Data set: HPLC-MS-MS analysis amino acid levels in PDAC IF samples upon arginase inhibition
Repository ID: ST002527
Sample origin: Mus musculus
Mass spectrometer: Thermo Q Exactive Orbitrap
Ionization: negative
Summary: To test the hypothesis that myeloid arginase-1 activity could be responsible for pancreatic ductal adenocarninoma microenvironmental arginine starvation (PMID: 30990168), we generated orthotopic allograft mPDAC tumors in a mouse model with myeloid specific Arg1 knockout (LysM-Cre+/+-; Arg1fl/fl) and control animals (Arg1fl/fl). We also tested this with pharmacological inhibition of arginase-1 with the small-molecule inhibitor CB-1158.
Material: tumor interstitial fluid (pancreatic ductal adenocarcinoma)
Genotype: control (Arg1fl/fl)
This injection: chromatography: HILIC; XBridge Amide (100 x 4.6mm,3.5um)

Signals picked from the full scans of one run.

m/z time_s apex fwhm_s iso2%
479.1304 281 2.2e4 16 -
61.9751 281 2.0e4 14 -
299.2594 281 1.8e4 10 -
251.2018 281 1.7e4 10 -
99.0199 281 1.7e4 19 -
197.1184 281 1.7e4 23 -
202.0511 282 1.1e5 35 -
112.8962 282 2.0e4 12 -
171.8318 282 2.0e4 16 -
213.0058 284 2.3e4 9 -
334.9136 285 4.5e4 23 -
209.0820 285 4.1e4 29 -
417.3598 285 2.0e4 15 -
336.9106 286 3.6e4 45 -
111.9614 286 2.5e4 50 -
136.8918 288 7.3e5 13 -
126.9013 288 8.0e4 9 -
199.0977 288 1.8e4 18 -
383.2443 289 6.9e4 29 -
182.9302 289 3.2e4 25 -
351.7083 289 3.0e4 23 -
124.9841 289 2.9e4 22 -
353.7060 289 2.0e4 14 -
352.9455 289 1.7e4 12 -
209.9491 291 4.4e5 19 14
259.8131 291 2.6e5 43 -
199.8050 291 1.4e5 14 -
243.8993 291 9.1e4 14 -
130.9923 291 6.9e4 35 -
175.0249 291 5.9e4 22 -
225.9267 291 5.6e4 17 -
443.6438 291 4.0e4 23 -
245.8948 291 3.1e4 17 -
216.8804 291 2.3e4 25 -
148.0616 291 2.1e4 16 -
280.1999 292 2.9e4 26 -
201.8020 292 2.8e4 22 -
466.1573 292 2.7e4 14 -
135.0760 292 2.7e4 49 -
257.8195 292 2.5e4 12 -
162.8392 292 2.4e4 39 -
126.0562 292 2.3e4 62 -
119.0315 292 2.2e4 38 -
209.8533 292 1.7e4 13 -
197.8080 294 2.7e5 14 -
195.8109 294 2.1e5 22 -
215.8377 294 1.0e5 33 -
287.0021 294 6.7e4 40 -
126.8673 294 3.7e4 13 -
254.0153 294 3.5e4 60 -
316.7394 295 4.5e5 25 -
261.8128 295 2.4e5 43 -
110.9758 295 2.3e5 58 -
318.7376 295 2.0e5 25 -
126.9104 295 8.8e4 13 -
288.1566 295 6.3e4 28 -
226.8303 295 5.3e4 16 -
217.8360 295 4.8e4 30 -
353.0735 295 4.3e4 14 -
138.0562 295 4.2e4 51 -
126.9133 295 3.4e4 29 -
329.2337 295 2.6e4 16 -
258.9675 295 2.1e4 12 -
66.0107 295 1.6e4 12 -
224.8035 297 3.3e5 28 -
226.8013 297 2.3e5 28 -
143.9915 297 1.8e5 64 -
465.1665 297 1.6e5 15 -
369.2289 297 5.8e4 25 -
353.2337 297 5.7e4 23 -
401.2412 297 4.4e4 26 -
228.7987 297 4.2e4 29 -
89.0275 297 4.1e4 13 -
189.8616 297 3.2e4 32 -
148.9702 297 2.9e4 54 -
202.9883 297 2.6e4 13 -
151.0514 297 2.2e4 34 -
141.0228 298 9.1e4 92 -
141.0113 298 7.8e4 10 -
61.9898 298 4.4e4 35 -
116.0255 298 3.5e4 73 -
131.0600 298 3.1e4 45 -
157.0057 298 1.8e4 17 -
303.0723 300 3.3e5 25 -
256.9707 300 4.7e4 16 -
197.0431 300 2.4e4 13 -
115.9208 300 1.9e4 19 -
487.3061 301 6.6e4 23 -
132.8679 303 3.9e5 29 -
134.8652 303 2.6e5 25 -
171.8317 303 5.5e4 28 -
270.7783 303 3.0e4 12 -
62.9853 303 2.7e4 42 -
136.8632 304 1.0e5 25 -
268.7790 304 2.9e4 15 -
119.0394 304 2.6e4 25 -
148.0616 304 1.9e4 23 -
160.9077 304 1.8e4 13 -
125.9002 305 1.4e5 34 -
114.9362 305 1.1e5 7 -
167.8368 305 1.0e5 28 -
63.9925 305 4.9e4 55 -
284.9923 305 3.2e4 28 -
62.0014 305 2.8e4 50 -
113.0550 305 2.3e4 31 -
74.0330 305 2.1e4 22 -
138.8602 305 1.9e4 19 -
147.9631 305 1.9e4 23 -
192.0667 305 1.7e4 10 -
489.3029 305 1.5e4 12 -
141.0114 307 8.9e4 39 -
134.8893 307 3.7e4 28 -
160.8684 307 2.8e4 28 -
359.2234 307 2.7e4 7 -
257.1760 307 1.6e4 12 -
313.0784 307 1.6e4 12 -
374.2455 307 1.6e4 9 -
169.8341 308 1.2e5 28 -
236.0172 308 4.1e4 22 -
171.0280 308 2.2e4 19 -
339.3271 308 2.0e4 12 -
237.0019 308 1.9e4 15 -
138.8902 310 4.8e4 31 -
89.0276 310 4.1e4 23 -
308.9114 310 2.5e4 22 -
209.1182 310 1.8e4 9 -
169.8746 310 1.7e4 7 -
135.8949 311 6.8e5 31 29
158.9392 311 4.3e5 32 -
132.9003 311 2.8e5 32 -
105.0458 311 1.2e5 177 -
153.8687 311 1.1e5 42 -
159.9393 311 6.8e4 28 -
155.8658 311 6.3e4 42 -
156.9857 311 3.7e4 16 -
161.9138 311 3.4e4 39 -
213.0172 311 1.7e4 18 -
141.0076 311 1.7e4 12 -
85.0047 313 1.5e5 111 -
180.0378 313 1.6e4 15 -
109.0043 314 5.5e4 88 -
97.0406 314 2.7e4 71 -
61.9905 314 2.3e4 20 -
110.0360 314 1.9e4 18 -
150.8894 314 1.9e4 18 -
165.0671 314 1.6e4 12 -
263.0158 316 5.1e4 26 -
235.9922 316 3.8e4 9 -
365.2468 316 2.3e4 26 -
150.0642 316 2.2e4 25 -
156.9448 316 2.2e4 23 -
236.1024 316 1.5e4 18 -
158.9119 317 3.7e5 60 -
160.9115 317 3.5e5 57 -
134.8896 317 4.5e4 23 -
164.9381 317 3.5e4 42 -
162.9400 319 4.8e5 50 -
159.9654 319 1.6e5 53 -
96.0092 319 3.2e4 94 -
206.1634 319 2.7e4 28 -
112.9993 319 2.1e4 61 -
91.0303 320 2.4e5 99 -
92.0256 320 4.6e4 132 -
171.8744 322 3.5e4 28 -
211.8510 322 2.9e4 6 -
123.0565 322 2.8e4 57 -
99.0199 322 2.1e4 34 -
119.9470 323 6.0e5 20 -
135.9210 323 5.7e5 18 -
219.0146 323 4.0e5 26 -
121.9441 323 2.2e5 19 -
137.9180 323 1.8e5 16 -
167.8777 323 1.4e5 56 -
269.2122 323 1.3e5 28 -
271.2278 323 8.6e4 20 -
187.0401 323 5.8e4 19 -
398.0318 323 4.6e4 25 -
105.9604 323 4.4e4 68 -
209.8537 323 4.1e4 12 -
139.0514 323 3.3e4 70 -
237.9938 323 2.3e4 9 -
267.8121 323 2.1e4 7 -
347.0261 324 7.8e5 13 -
92.9280 324 5.4e5 7 -
94.9251 324 3.0e5 9 -
134.9435 324 2.7e5 9 -
118.9696 324 2.5e5 38 -
216.0149 324 2.5e5 23 -
130.9574 324 2.3e5 7 -
98.0246 324 2.1e5 26 -
289.0565 324 1.7e5 31 -
383.0027 324 1.5e5 22 -
114.9364 324 1.1e5 22 -
254.9681 324 9.1e4 13 -
106.0410 324 7.7e4 26 -
96.9220 324 6.4e4 4 -
194.9061 324 5.1e4 6 -
156.9848 324 4.4e4 44 -
230.9235 324 4.3e4 9 -
113.0357 324 2.9e4 25 -
316.7234 324 2.9e4 7 -
320.9971 324 2.1e4 20 -
85.0299 326 6.0e5 16 -
115.0037 326 2.7e5 19 -
267.1966 326 2.7e5 10 -
135.9452 326 1.6e5 4 -
117.9288 326 1.6e5 9 -
83.0142 326 1.2e5 13 -
151.0402 326 1.1e5 9 -
288.0363 326 8.5e4 7 -
124.0017 326 7.6e4 100 -
137.9407 326 7.0e4 6 -
391.9779 326 6.9e4 7 -
114.9341 326 6.5e4 7 -
311.1691 326 5.7e4 19 -
177.0406 327 5.0e5 7 -
165.0195 327 4.4e5 7 -
275.1420 327 2.4e5 6 -
415.1982 327 2.3e5 4 -
205.1598 327 1.6e5 41 -
163.1130 327 1.5e5 6 -
277.1577 327 1.5e5 6 -
267.0904 327 1.3e5 7 -
169.8776 327 1.2e5 43 -
301.0518 327 9.9e4 9 -
167.1078 327 8.9e4 6 -
293.1759 327 6.0e4 10 -
190.9488 329 6.6e5 6 -
237.1497 329 6.6e5 6 -
253.1447 329 4.6e5 6 -
333.1112 329 4.1e5 7 26
205.0354 329 4.1e5 8 -
211.1341 329 4.0e5 7 -
447.1349 329 3.0e5 6 -
141.0922 329 2.1e5 7 -
483.1770 329 2.0e5 6 -
335.2233 329 1.9e5 6 -
163.0402 329 1.6e5 6 -
414.2137 329 1.6e5 7 -
227.0329 329 1.5e5 9 -
181.0508 329 1.5e5 7 -
221.0820 329 1.5e5 4 -
321.0832 329 1.4e5 6 -
313.2386 329 1.4e5 7 -
171.0777 329 1.3e5 6 -
192.9457 329 1.2e5 6 -
250.1661 329 1.2e5 6 -
287.2229 329 1.1e5 6 -
283.1915 329 1.1e5 6 -
244.1376 329 1.0e5 6 -
349.2027 329 1.0e5 4 -
191.0563 329 1.0e5 10 -
227.1654 329 9.5e4 7 -
207.1027 329 9.3e4 7 -
251.1291 329 9.3e4 6 -
199.1340 329 9.1e4 10 -
345.2285 329 8.6e4 4 -
315.2547 329 8.2e4 10 -
481.1873 329 7.4e4 6 -
337.2386 329 7.1e4 8 -
155.1079 329 6.8e4 7 -
327.2178 329 6.4e4 7 -
384.9984 329 6.0e4 17 -
339.2546 329 5.8e4 6 -
325.2025 329 4.2e4 7 -
173.0722 329 4.1e4 22 -
125.0246 329 3.4e4 11 -
163.0766 330 6.1e5 9 -
333.2075 330 5.2e5 7 -
209.0821 330 4.0e5 7 -
353.2339 330 3.5e5 8 -
389.1919 330 3.3e5 7 -
481.2811 330 3.1e5 6 -
101.0607 330 2.9e5 10 -
226.1450 330 2.7e5 6 -
173.1184 330 2.4e5 8 -
164.0355 330 2.4e5 7 -
183.1027 330 2.1e5 10 -
315.1968 330 1.9e5 6 -
211.0588 330 1.8e5 7 -
252.1606 330 1.7e5 6 -
329.2339 330 1.7e5 7 -
201.1498 330 1.6e5 6 -
135.0760 330 1.4e5 6 -
193.1081 330 1.3e5 6 -
285.2072 330 1.3e5 6 -
317.1972 330 1.2e5 6 -
228.1605 330 1.1e5 6 -
233.1181 330 1.0e5 6 -
467.2030 330 9.9e4 6 -
209.1183 330 9.7e4 8 -
498.2896 330 8.5e4 19 -
201.1132 330 7.5e4 7 -
142.9987 330 7.1e4 6 -
174.0562 330 6.9e4 10 -
127.0766 330 6.9e4 11 -
227.1291 330 6.5e4 11 -
197.1185 330 6.3e4 8 -
87.0202 330 6.3e4 7 -
367.2138 330 5.6e4 8 -
95.0251 330 5.3e4 81 -
153.0558 330 5.1e4 10 -
155.0715 330 4.8e4 14 -
239.1290 330 4.8e4 13 -
234.0407 330 4.7e4 7 -
249.1496 330 4.7e4 7 -
162.0563 330 4.6e4 10 -
144.0304 330 4.1e4 8 -
126.0560 330 4.1e4 10 -
207.0662 330 3.7e4 6 -
139.0767 330 3.6e4 10 -
395.2446 330 3.4e4 6 -
228.2051 330 2.7e4 55 -
171.1028 333 7.5e5 11 -
355.2240 333 2.8e5 7 -
222.1137 333 7.9e4 6 -
127.1131 333 5.0e4 9 -
135.9876 333 4.8e4 7 -
349.1059 333 4.7e4 6 -
153.0194 333 3.8e4 10 -
331.1919 333 3.7e4 13 -
154.0371 333 2.9e4 7 -
309.0287 334 4.8e5 7 -
225.1608 334 3.7e5 9 -
359.1900 334 2.8e5 9 -
361.1804 334 1.6e5 7 -
257.1760 334 1.4e5 11 -
181.0620 334 1.0e5 9 -
271.1663 334 1.0e5 7 -
288.1566 334 7.7e4 7 -
79.9575 334 7.6e4 9 -
268.1667 334 7.0e4 7 -
164.9864 334 5.9e4 13 -
136.0118 334 4.5e4 6 -
113.0609 334 3.8e4 37 -
260.0599 334 3.5e4 14 -
121.0408 336 5.7e5 9 -
393.2780 336 2.9e5 9 36
267.0276 336 1.8e5 9 -
175.0249 336 8.2e4 20 -
393.2287 336 7.4e4 10 -
147.0123 336 6.3e4 9 -
387.3231 336 4.8e4 6 -
325.1845 336 3.8e4 42 -
417.3517 336 3.1e4 30 -
375.1851 336 3.1e4 19 -
365.2471 336 3.0e4 7 -
341.2085 337 4.0e5 9 -
183.0664 337 1.3e5 13 -
237.0981 337 5.8e4 11 -
269.0247 337 5.5e4 10 -
115.0348 337 3.9e4 10 -
171.8744 337 3.6e4 23 -
120.0568 337 3.5e4 20 -
89.0274 337 3.1e4 7 -
86.0252 337 2.2e4 9 -
240.1008 339 1.2e5 9 -
204.1242 339 1.1e5 13 -
125.9002 339 1.0e5 38 -
266.1606 339 5.8e4 9 -
245.1181 339 5.3e4 7 -
321.1014 339 4.3e4 10 -
156.9840 340 4.2e4 27 -
401.3016 340 3.0e4 6 -
71.0503 340 3.0e4 9 -
464.3152 342 2.9e5 10 -
197.0431 342 1.3e5 12 -
213.0172 342 9.6e4 16 -
141.0114 342 7.8e4 40 -
307.0675 342 7.1e4 14 -
141.0624 342 3.5e4 42 -
280.1501 342 3.0e4 7 -
171.0276 342 2.2e4 6 -
398.2665 343 2.5e5 9 -
454.2924 343 2.0e5 9 -
145.0871 343 1.8e5 19 -
323.0775 343 8.2e4 12 -
160.0404 343 7.8e4 13 -
115.0445 343 7.7e4 13 -
115.0358 343 7.7e4 13 -
278.1530 343 7.4e4 12 -
217.0482 343 5.2e4 12 -
87.0454 343 4.7e4 30 -
451.3067 343 4.4e4 12 -
415.3072 343 3.8e4 43 -
319.2282 343 3.7e4 17 -
172.9990 343 3.7e4 10 -
253.0751 343 3.6e4 10 -
319.1037 343 3.4e4 14 -
247.1340 343 3.2e4 13 -
247.0377 343 2.9e4 7 -
127.0514 343 2.6e4 33 -
303.1815 343 2.3e4 9 -
243.0273 343 2.2e4 24 -
113.0357 343 2.2e4 14 -
254.9816 344 3.1e5 15 -
309.0617 344 2.6e5 12 -
91.0303 344 2.3e5 60 -
401.2410 344 1.1e5 10 -
169.8777 344 9.2e4 14 -
